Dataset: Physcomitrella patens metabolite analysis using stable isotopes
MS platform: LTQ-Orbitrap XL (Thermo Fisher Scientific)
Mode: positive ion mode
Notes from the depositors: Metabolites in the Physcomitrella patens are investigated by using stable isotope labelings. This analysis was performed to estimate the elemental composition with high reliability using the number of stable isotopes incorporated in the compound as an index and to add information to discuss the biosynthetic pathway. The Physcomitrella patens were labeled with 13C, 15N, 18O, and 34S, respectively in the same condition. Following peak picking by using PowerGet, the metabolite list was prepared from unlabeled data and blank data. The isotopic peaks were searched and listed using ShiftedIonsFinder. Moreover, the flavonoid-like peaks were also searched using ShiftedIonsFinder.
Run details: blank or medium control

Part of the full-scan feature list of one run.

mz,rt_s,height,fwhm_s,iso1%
702.232,46,1.2e6,44,68
716.248,46,4.4e5,16,65
776.253,46,2.7e5,21,-
212.124,46,1.4e5,8,-
790.269,46,1.3e5,16,60
518.353,46,1.3e5,13,31
371.111,46,1.1e5,24,-
610.255,46,8.2e4,41,32
504.337,46,8.0e4,73,29
184.990,48,5.6e5,10,-
354.328,48,4.1e5,16,21
186.986,48,2.2e5,7,-
139.992,48,2.0e5,10,-
181.993,48,9.3e4,7,-
291.897,48,8.3e4,7,-
141.987,48,6.8e4,10,-
471.259,51,2.2e5,13,19
494.825,51,2.2e5,13,8
112.021,51,1.6e5,10,-
730.264,70,7.5e4,42,53
643.605,87,5.0e5,60,51
666.621,93,4.2e5,60,54
625.594,93,1.4e5,57,37
937.887,93,8.1e4,54,82
1286.203,96,2.6e5,52,101
777.254,113,1.4e5,51,57
226.161,116,7.0e5,7,25
789.536,116,4.7e5,7,43
125.990,116,4.6e5,7,-
184.991,116,4.0e5,7,-
354.328,116,2.5e5,17,20
505.238,116,2.4e5,7,-
102.037,116,2.0e5,7,-
844.490,116,1.8e5,9,58
672.601,116,1.7e5,7,95
205.647,116,1.7e5,7,-
112.021,116,1.5e5,9,-
139.992,116,1.4e5,7,-
246.675,116,1.4e5,7,-
186.986,116,1.3e5,7,-
